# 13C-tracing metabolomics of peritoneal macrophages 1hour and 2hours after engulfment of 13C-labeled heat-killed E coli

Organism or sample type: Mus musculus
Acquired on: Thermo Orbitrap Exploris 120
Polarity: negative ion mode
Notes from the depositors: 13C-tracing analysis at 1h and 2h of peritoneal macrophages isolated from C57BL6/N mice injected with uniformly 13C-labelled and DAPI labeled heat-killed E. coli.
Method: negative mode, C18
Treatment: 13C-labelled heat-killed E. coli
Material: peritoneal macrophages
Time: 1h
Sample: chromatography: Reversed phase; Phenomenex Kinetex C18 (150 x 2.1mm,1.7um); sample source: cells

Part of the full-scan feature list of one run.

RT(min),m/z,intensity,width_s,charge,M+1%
2.14,194.082,4.0e5,1,-,-
2.14,439.256,2.5e5,13,-,-
2.14,866.591,1.7e5,6,-,-
2.14,165.019,9.9e4,1,-,-
2.14,357.247,2.9e5,14,-,-
2.14,447.172,1.9e5,8,-,-
2.14,385.171,1.7e5,6,-,-
2.14,385.154,1.5e5,4,-,-
2.14,390.293,1.4e5,5,-,-
2.14,887.557,1.4e5,4,-,-
2.14,368.165,1.3e5,2,-,-
2.14,782.497,1.1e5,2,-,-
2.14,159.939,9.8e4,2,-,-
2.14,366.168,6.7e5,14,-,-
2.14,256.236,2.7e5,17,-,-
2.14,344.174,2.7e5,4,-,-
2.14,384.177,2.2e5,5,-,-
2.14,399.252,1.5e5,5,-,-
2.14,379.234,1.4e5,2,-,-
2.14,522.221,1.2e5,2,-,-
2.14,185.118,8.9e4,1,-,-
2.15,253.144,2.6e5,3,-,-
2.15,738.540,2.2e5,5,-,-
2.15,864.576,1.9e5,6,-,-
2.15,598.370,1.6e5,5,-,-
2.15,138.890,1.6e5,3,-,-
2.15,269.212,6.0e5,3,-,-
2.15,157.087,1.6e5,4,-,-
2.15,242.176,1.2e5,3,-,-
2.16,83.050,5.3e5,1,-,-
2.16,412.171,4.9e5,12,-,-
2.16,342.173,3.6e5,4,-,-
2.16,845.610,1.8e5,9,-,-
2.16,419.142,1.6e5,7,-,-
2.16,501.220,1.2e5,2,-,-
2.16,367.161,8.4e5,13,-,-
2.16,405.304,7.4e5,13,-,-
2.16,509.261,6.5e5,10,1,26
2.16,318.905,5.9e5,1,-,-
2.16,243.197,5.6e5,2,1,28
2.16,665.449,5.0e5,1,-,-
2.16,422.151,4.9e5,10,-,-
2.16,408.269,4.7e5,6,-,-
2.16,375.278,4.6e5,14,-,-
2.16,432.868,4.5e5,2,-,-
2.16,479.118,4.4e5,11,-,-
2.16,868.607,4.1e5,18,-,-
2.16,417.268,4.1e5,12,-,-
2.16,466.848,4.0e5,1,-,-
2.16,308.198,3.9e5,9,-,-
2.16,476.278,3.3e5,1,-,-
2.16,490.892,3.2e5,2,-,-
2.16,826.597,3.2e5,9,-,-
2.16,378.250,2.8e5,1,-,-
2.16,503.163,2.7e5,3,-,-
2.16,464.850,2.7e5,2,-,-
2.16,65.275,2.6e5,2,-,-
2.16,641.358,2.6e5,2,-,-
2.16,339.179,2.5e5,2,-,-
2.16,470.286,2.5e5,15,-,-
2.16,854.591,2.3e5,5,-,-
2.16,452.294,2.3e5,9,-,-
2.16,489.147,2.0e5,9,-,-
2.16,413.197,1.8e5,3,-,-
2.16,355.107,1.8e5,12,-,-
2.16,804.612,1.7e5,16,-,-
2.16,94.981,1.6e5,5,-,-
2.16,802.557,1.4e5,6,-,-
2.16,213.186,1.4e5,3,-,-
2.16,413.231,1.2e5,2,-,-
2.17,367.223,8.7e5,10,-,-
2.17,430.871,8.6e5,1,-,-
2.17,426.876,5.3e5,2,-,-
2.17,597.368,4.0e5,9,-,-
2.17,127.040,3.9e5,1,-,-
2.17,488.895,3.3e5,2,-,-
2.17,316.908,3.3e5,2,-,-
2.17,731.569,3.0e5,2,-,-
2.17,472.346,2.7e5,1,-,-
2.17,623.347,2.6e5,1,-,-
2.17,339.236,2.5e5,6,-,-
2.17,183.139,2.5e5,4,-,-
2.17,419.283,2.4e5,15,-,-
2.17,828.568,2.1e5,3,-,-
2.17,129.056,2.0e5,6,-,-
2.17,593.390,1.9e5,8,1,57
2.17,486.898,1.6e5,1,-,-
2.17,76.300,1.0e5,5,-,-
2.17,347.262,7.4e5,16,1,23
2.17,225.150,5.9e5,3,-,-
2.17,284.268,2.4e5,15,-,-
2.17,345.283,2.4e5,9,-,-
2.17,522.391,2.3e5,7,-,-
2.17,613.400,2.3e5,8,-,-
2.17,377.273,2.0e5,7,-,-
2.17,739.534,1.8e5,8,-,-
2.17,448.167,1.6e5,5,-,-
2.17,468.234,1.4e5,5,-,-
2.17,822.544,1.2e5,2,-,-
2.18,653.358,6.2e5,9,1,57
2.18,457.211,4.7e5,9,-,-
2.18,368.219,4.5e5,10,-,-
2.18,353.207,4.4e5,10,-,-
2.18,444.198,2.2e5,5,-,-
2.18,515.235,1.9e5,10,-,-
2.18,425.176,1.8e5,2,-,-
2.18,346.260,1.7e5,1,-,-
2.18,435.278,1.5e5,2,-,-
2.18,549.384,1.5e5,4,-,-
2.18,513.355,1.1e5,2,-,-
2.18,314.078,5.2e5,2,-,-
2.18,779.590,5.1e5,9,-,-
2.18,404.292,4.5e5,8,-,-
2.18,297.047,4.4e5,2,-,-
2.18,479.321,3.7e5,2,-,-
2.18,734.534,2.9e5,3,-,-
2.18,406.307,1.8e5,10,-,-
2.18,523.217,1.5e5,4,-,-
2.19,91.022,4.6e5,2,-,-
2.19,339.254,4.6e5,2,-,-
2.19,390.329,3.3e5,2,-,-
2.19,315.197,2.0e5,1,-,-
2.19,378.302,1.5e5,8,-,-
2.19,526.294,1.5e5,2,-,-
2.19,602.346,7.0e5,2,1,43
2.19,579.358,6.6e5,11,-,-
2.19,839.486,6.4e5,1,1,55
2.19,378.294,5.5e5,14,-,-
2.19,521.387,5.0e5,9,-,-
2.19,645.532,4.9e5,2,1,51
2.19,737.537,4.8e5,4,-,-
2.19,469.293,4.8e5,10,-,-
2.19,579.412,3.2e5,3,-,-
2.19,578.302,2.4e5,2,-,-
2.19,537.310,2.3e5,2,-,-
2.19,392.292,2.1e5,8,-,-
2.19,427.190,2.1e5,5,-,-
2.19,136.893,2.1e5,5,-,-
2.19,726.544,1.9e5,4,-,-
2.19,91.305,1.7e5,9,-,-
2.19,827.600,1.4e5,5,-,-
2.19,241.217,1.3e5,4,-,-
2.19,480.119,1.2e5,3,-,-
2.19,527.253,4.0e5,13,-,-
2.19,611.037,3.1e5,2,-,-
2.19,123.902,2.2e5,2,-,-
2.19,387.275,1.4e5,2,-,-
2.19,136.899,1.1e5,3,-,-
2.20,313.181,4.5e5,2,-,-
2.20,521.397,4.3e5,6,-,-
2.20,375.306,3.3e5,12,-,-
2.20,590.446,3.0e5,1,-,-
2.20,343.228,2.6e5,4,-,-
2.20,93.824,2.2e5,5,-,-
2.20,548.425,2.0e5,12,-,-
2.20,390.293,1.8e5,10,-,-
2.20,187.098,1.6e5,2,-,-
2.20,781.592,1.6e5,3,-,-
2.20,569.283,1.4e5,2,-,-
2.20,68.996,1.2e5,3,-,-
2.20,815.487,8.3e5,2,1,43
2.20,793.580,3.6e5,13,-,-
2.20,363.185,3.3e5,8,-,-
2.20,393.312,2.7e5,13,-,-
2.20,409.262,2.6e5,8,-,-
2.20,487.418,1.5e5,3,-,-
2.20,147.959,1.5e5,4,-,-
2.21,362.282,8.2e5,9,-,-
2.21,687.579,6.3e5,13,1,48
2.21,618.485,5.4e5,6,-,-
2.21,381.195,5.3e5,11,-,-
2.21,387.294,3.1e5,9,-,-
2.21,331.284,2.7e5,5,-,-
2.21,611.329,2.5e5,4,-,-
2.21,395.239,2.4e5,8,-,-
2.21,421.299,1.9e5,10,-,-
2.21,552.331,1.9e5,3,-,-
2.21,96.168,8.0e5,1,-,-
2.21,455.268,2.9e5,10,-,-
2.21,612.386,2.5e5,6,-,-
2.21,578.346,1.8e5,3,-,-
2.22,96.279,4.2e5,1,-,-
2.22,534.354,4.0e5,10,-,-
2.22,415.211,2.1e5,8,-,-
2.22,405.286,3.3e5,9,-,-
2.22,348.203,2.3e5,3,-,-
2.22,171.103,2.2e5,7,-,-
2.22,769.534,1.9e5,4,-,-
2.22,349.215,1.6e5,2,-,-
2.22,368.225,1.2e5,1,-,-
2.23,313.239,8.3e5,2,-,-
2.23,611.384,5.7e5,11,-,-
2.23,612.404,5.1e5,10,-,-
2.23,481.302,4.0e5,11,-,-
2.23,585.528,3.4e5,5,-,-
2.23,751.547,2.5e5,11,-,-
2.23,595.370,2.4e5,6,-,-
2.23,758.498,2.2e5,2,-,-
2.23,503.209,1.9e5,2,-,-
2.23,796.546,1.7e5,4,-,-
2.23,373.278,1.3e5,2,-,-
2.23,392.317,7.7e5,14,-,-
2.23,103.040,3.6e5,20,-,-
2.23,343.267,3.2e5,10,-,-
2.23,93.021,2.1e5,17,-,-
2.23,203.082,7.8e5,28,-,-
2.23,602.446,6.8e5,2,1,38
2.23,93.612,4.6e5,1,-,-
2.23,560.435,3.3e5,1,-,-
2.23,561.438,2.6e5,11,-,-
2.23,773.634,2.2e5,6,-,-
2.23,768.553,1.9e5,8,-,-
2.23,353.270,1.3e5,2,-,-
2.23,404.328,1.3e5,2,-,-
2.24,427.182,6.4e5,11,-,-
2.24,547.422,5.1e5,9,-,-
2.24,762.532,3.2e5,3,1,69
2.24,551.363,3.1e5,13,-,-
2.24,723.516,2.2e5,12,-,-
2.24,97.579,2.1e5,12,-,-
2.24,132.868,1.7e5,5,-,-
2.24,905.518,5.9e5,2,1,48
2.24,750.544,4.4e5,10,-,-
2.24,375.278,3.9e5,5,-,-
2.24,677.449,3.7e5,8,-,-
2.24,780.592,2.9e5,9,-,-
2.24,435.164,2.8e5,11,-,-
2.24,785.670,1.7e5,5,-,-
2.24,569.283,1.4e5,2,-,-
2.25,702.597,7.4e5,12,-,-
2.25,539.326,4.8e5,6,-,-
2.25,734.498,2.7e5,6,-,-
2.25,527.450,2.7e5,4,-,-
2.25,869.610,2.4e5,10,-,-
2.25,516.453,2.2e5,2,-,-
2.25,129.056,2.2e5,2,-,-
2.25,121.029,2.1e5,8,-,-
2.25,820.562,1.9e5,2,-,-
2.25,814.556,1.3e5,2,-,-
2.25,812.545,7.7e5,7,-,-
2.25,469.283,7.4e5,18,-,-
2.25,811.533,6.8e5,13,-,-
2.25,403.325,5.4e5,12,-,-
2.25,855.503,4.9e5,2,-,-
2.25,197.155,4.4e5,3,-,-
2.25,917.428,4.1e5,1,-,-
2.25,166.994,3.4e5,8,-,-
2.25,204.377,2.7e5,1,-,-
2.25,768.531,2.6e5,14,-,-
2.25,580.360,2.6e5,7,-,-
2.25,746.513,2.1e5,4,-,-
2.26,348.266,1.9e5,3,-,-
2.26,281.249,1.6e5,7,-,-
2.26,931.534,1.5e5,1,-,-
2.26,221.155,7.5e5,2,-,-
2.26,433.167,4.8e5,11,-,-
2.26,687.981,4.4e5,10,-,-
2.26,345.244,3.3e5,2,-,-
2.26,372.294,2.7e5,14,-,-
2.26,614.563,1.8e5,5,-,-
2.26,285.083,1.5e5,2,-,-
2.27,96.392,8.1e5,1,-,-
2.27,790.539,4.3e5,5,-,-
2.27,96.503,4.1e5,2,-,-
2.27,341.270,3.8e5,2,-,-
2.27,115.040,2.6e5,6,-,-
2.27,383.257,2.4e5,7,-,-
2.27,717.471,2.3e5,1,-,-
2.27,475.391,2.1e5,3,-,-
2.27,447.245,1.9e5,4,-,-
2.27,421.156,1.4e5,4,-,-
2.27,93.836,2.7e5,2,-,-
2.27,461.349,2.0e5,8,-,-
2.27,737.994,1.4e5,2,-,-
2.28,831.502,4.4e5,1,1,52
2.28,847.646,1.9e5,5,-,-
2.28,752.559,1.9e5,4,-,-
2.28,135.043,1.7e5,3,-,-
2.28,298.156,1.6e5,4,-,-
2.28,112.999,1.2e5,1,-,-
2.28,789.548,7.6e5,12,-,-
2.28,88.279,7.2e5,1,-,-
2.28,805.504,6.7e5,1,-,-
2.28,491.360,3.1e5,4,-,-
2.28,481.116,1.8e5,4,-,-
2.28,711.479,8.5e5,20,-,-
2.28,794.570,6.5e5,4,-,-
2.28,813.548,3.9e5,5,-,-
2.28,445.247,2.9e5,2,-,-
2.28,369.268,2.8e5,5,-,-
2.28,411.234,2.7e5,12,-,-
2.28,305.193,2.6e5,2,-,-
2.28,285.244,2.5e5,3,-,-
2.28,82.610,2.3e5,1,-,-
2.28,703.600,2.3e5,6,-,-
2.28,845.610,1.9e5,4,-,-
2.28,68.996,1.4e5,2,-,-
2.28,91.317,1.4e5,2,-,-
2.28,505.206,1.3e5,2,-,-
2.29,437.128,8.4e5,2,1,17
2.29,687.479,5.5e5,8,-,-
2.29,767.542,5.2e5,12,-,-
2.29,93.725,5.2e5,3,-,-
2.29,528.310,3.5e5,3,-,-
2.29,365.249,2.5e5,2,-,-
2.29,345.283,2.0e5,2,-,-
2.29,795.549,1.6e5,8,-,-
2.29,822.536,6.5e5,1,-,-
2.29,429.214,4.6e5,5,-,-
2.29,791.543,2.5e5,3,-,-
2.29,201.957,2.3e5,2,-,-
2.29,409.262,2.1e5,3,-,-
2.29,455.277,2.0e5,8,-,-
2.30,423.112,2.4e5,2,-,-
2.30,266.151,1.9e5,5,-,-
2.30,96.727,6.3e5,1,-,-
2.30,712.484,5.4e5,11,-,-
2.30,413.084,2.5e5,2,-,-
2.30,700.529,2.1e5,20,-,-
2.30,363.275,1.9e5,5,-,-
2.30,413.231,1.8e5,2,-,-
2.30,875.554,1.8e5,1,-,-
2.30,731.437,1.7e5,2,-,-
2.31,85.612,8.6e5,1,-,-
2.31,417.172,5.3e5,10,-,-
2.31,367.285,3.4e5,4,-,-
2.31,459.255,2.9e5,23,-,-
2.31,692.973,2.6e5,3,-,-
2.31,778.577,2.4e5,5,-,-
2.31,129.056,2.0e5,1,-,-
2.31,121.030,1.9e5,3,-,-
2.31,656.458,1.6e5,2,-,-
2.31,199.170,6.3e5,3,-,-
2.31,867.540,5.7e5,2,-,-
2.31,369.268,3.4e5,2,-,-
2.31,781.502,3.0e5,3,-,-
2.31,761.517,2.9e5,12,-,-
2.32,341.169,3.2e5,4,-,-
2.32,65.014,2.9e5,5,-,-
2.32,128.010,2.4e5,17,-,-
2.32,307.205,2.0e5,2,-,-
2.32,128.035,1.5e5,5,-,-
2.32,933.549,3.4e5,2,-,-
2.32,844.563,1.9e5,2,-,-
2.32,305.216,1.7e5,3,-,-
2.32,814.557,1.3e5,3,-,-
2.32,632.493,7.3e5,1,-,-
2.32,423.074,6.9e5,1,-,-
2.32,630.477,4.2e5,1,-,-
2.32,807.519,4.2e5,1,1,72
2.32,236.096,3.3e5,9,-,-
2.32,604.959,3.0e5,2,-,-
2.32,672.957,2.4e5,5,-,-
2.32,749.590,1.5e5,4,-,-
2.32,455.267,1.4e5,2,-,-
2.33,94.981,4.8e5,21,-,-
2.33,367.255,2.2e5,4,-,-
2.33,580.360,2.0e5,2,-,-
2.33,204.881,7.1e5,2,-,-
2.33,93.949,7.0e5,2,-,-
2.33,919.444,6.6e5,2,-,-
2.33,723.981,5.6e5,6,-,-
2.33,713.492,4.4e5,5,2,44
2.33,736.989,4.1e5,5,2,72
2.33,710.471,3.6e5,7,-,-
2.33,205.132,3.3e5,1,-,-
2.33,521.387,2.2e5,3,-,-
2.33,134.897,2.1e5,4,-,-
2.34,248.080,7.7e5,16,-,-
2.34,724.988,7.1e5,5,-,-
2.34,685.965,5.5e5,5,1,40
2.34,447.236,3.8e5,3,-,-
2.34,99.926,2.4e5,6,-,-
2.34,343.995,2.1e5,10,-,-
2.34,395.239,1.7e5,3,-,-
2.34,515.236,1.7e5,3,-,-
2.34,680.972,1.6e5,3,-,-
2.34,672.456,1.6e5,3,-,-
2.34,757.502,7.1e5,1,1,50
2.34,397.254,6.2e5,16,-,-
2.34,613.560,2.6e5,17,-,-
2.34,132.868,1.6e5,5,-,-
2.35,403.138,7.3e5,10,-,-
2.35,95.392,7.0e5,2,-,-
2.35,699.979,3.6e5,5,-,-
2.35,94.060,3.3e5,2,-,-
2.35,445.248,2.6e5,1,-,-
2.35,383.257,2.5e5,16,-,-
2.35,731.437,1.8e5,2,-,-
2.35,710.973,1.8e5,5,-,-
2.35,95.503,1.5e5,1,-,-
2.35,725.492,4.4e5,4,2,82
2.35,251.096,3.1e5,16,-,-
2.35,98.395,3.0e5,4,-,-
2.35,180.034,2.3e5,2,-,-
2.35,674.470,2.0e5,2,-,-
2.35,721.502,1.8e5,3,-,-
2.35,171.103,1.6e5,5,-,-
2.35,363.185,1.3e5,2,-,-
2.36,277.184,7.7e5,18,-,-
